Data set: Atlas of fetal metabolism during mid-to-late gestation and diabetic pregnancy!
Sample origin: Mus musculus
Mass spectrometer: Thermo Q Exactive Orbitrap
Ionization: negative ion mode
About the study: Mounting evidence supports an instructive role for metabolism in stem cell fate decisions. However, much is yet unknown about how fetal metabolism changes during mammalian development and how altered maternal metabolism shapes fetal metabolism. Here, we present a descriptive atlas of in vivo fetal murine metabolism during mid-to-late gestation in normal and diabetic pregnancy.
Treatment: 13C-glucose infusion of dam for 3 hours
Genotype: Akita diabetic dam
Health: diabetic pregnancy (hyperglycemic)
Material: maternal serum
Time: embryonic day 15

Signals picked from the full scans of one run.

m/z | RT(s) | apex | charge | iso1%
182.978 | 20 | 2.5e4 | - | -
169.085 | 33 | 1.3e4 | - | -
167.052 | 43 | 2.1e4 | - | -
166.064 | 43 | 1.2e4 | - | -
184.988 | 50 | 3.3e4 | - | -
166.031 | 54 | 2.8e4 | - | -
166.064 | 54 | 1.2e4 | - | -
183.027 | 64 | 8.9e4 | - | -
182.999 | 64 | 1.8e4 | - | -
411.088 | 64 | 1.3e4 | - | -
134.971 | 67 | 1.8e4 | - | -
172.956 | 70 | 1.9e5 | - | -
182.956 | 70 | 8.7e4 | - | -
182.899 | 70 | 7.2e4 | - | -
167.052 | 70 | 2.4e4 | - | -
184.894 | 70 | 2.4e4 | - | -
232.923 | 70 | 2.2e4 | - | -
343.062 | 70 | 2.2e4 | - | -
173.956 | 70 | 2.0e4 | - | -
183.029 | 74 | 7.9e4 | - | -
166.075 | 74 | 3.1e4 | - | -
169.086 | 74 | 1.4e4 | - | -
182.938 | 80 | 4.0e4 | - | -
94.991 | 80 | 1.3e4 | - | -
182.971 | 84 | 8.6e4 | - | -
182.996 | 84 | 4.2e4 | - | -
485.160 | 87 | 4.4e5 | - | -
857.515 | 87 | 3.4e5 | - | -
470.255 | 87 | 2.5e5 | - | -
283.276 | 89 | 4.1e5 | - | -
77.478 | 89 | 4.0e5 | - | -
325.310 | 89 | 3.3e5 | - | -
816.536 | 89 | 2.8e5 | - | -
326.146 | 89 | 2.6e5 | - | -
564.341 | 89 | 2.4e5 | - | -
892.567 | 89 | 2.1e5 | - | -
121.321 | 89 | 1.8e5 | - | -
281.126 | 92 | 4.6e5 | - | -
227.106 | 92 | 4.5e5 | - | -
485.564 | 92 | 4.2e5 | - | -
295.263 | 92 | 4.1e5 | - | -
281.294 | 92 | 3.9e5 | - | -
485.251 | 92 | 3.5e5 | - | -
265.216 | 92 | 2.6e5 | - | -
293.177 | 92 | 2.5e5 | - | -
96.285 | 92 | 2.3e5 | - | -
333.135 | 92 | 2.1e5 | - | -
77.477 | 92 | 1.9e5 | - | -
91.242 | 92 | 1.8e5 | - | -
536.502 | 95 | 4.4e5 | - | -
299.258 | 95 | 4.4e5 | - | -
371.112 | 95 | 3.6e5 | - | -
637.303 | 95 | 3.4e5 | - | -
267.195 | 95 | 3.3e5 | - | -
297.279 | 95 | 3.1e5 | - | -
70.312 | 95 | 2.7e5 | - | -
535.471 | 95 | 2.6e5 | - | -
390.248 | 95 | 2.6e5 | - | -
283.228 | 95 | 2.3e5 | - | -
70.317 | 95 | 1.2e5 | - | -
239.128 | 98 | 4.9e5 | - | -
339.227 | 98 | 4.9e5 | - | -
243.195 | 98 | 4.7e5 | - | -
255.263 | 98 | 4.4e5 | - | -
295.226 | 98 | 4.4e5 | - | -
251.128 | 98 | 4.4e5 | - | -
508.470 | 98 | 4.3e5 | - | -
344.152 | 98 | 3.4e5 | - | -
215.164 | 98 | 3.2e5 | - | -
279.202 | 98 | 3.1e5 | - | -
249.149 | 98 | 2.7e5 | - | -
414.211 | 98 | 2.4e5 | - | -
279.296 | 98 | 2.1e5 | - | -
70.816 | 98 | 2.0e5 | - | -
817.539 | 98 | 1.9e5 | - | -
96.284 | 98 | 1.4e5 | - | -
209.117 | 100 | 4.9e5 | - | -
183.137 | 100 | 4.7e5 | - | -
279.278 | 100 | 4.7e5 | - | -
412.187 | 100 | 4.6e5 | - | -
326.232 | 100 | 4.4e5 | - | -
195.137 | 100 | 4.4e5 | - | -
326.268 | 100 | 4.3e5 | - | -
280.328 | 100 | 4.3e5 | - | -
619.285 | 100 | 4.2e5 | - | -
279.287 | 100 | 4.2e5 | - | -
403.187 | 100 | 3.9e5 | - | -
429.153 | 100 | 3.8e5 | - | -
204.101 | 100 | 3.7e5 | - | -
280.289 | 100 | 3.6e5 | - | -
235.169 | 100 | 2.2e5 | - | -
401.122 | 100 | 2.1e5 | - | -
306.206 | 100 | 1.9e5 | - | -
412.174 | 103 | 4.4e5 | - | -
278.370 | 103 | 3.9e5 | - | -
280.201 | 103 | 3.8e5 | - | -
209.153 | 103 | 3.4e5 | - | -
270.170 | 103 | 3.4e5 | - | -
85.028 | 103 | 3.3e5 | - | -
323.232 | 103 | 3.3e5 | - | -
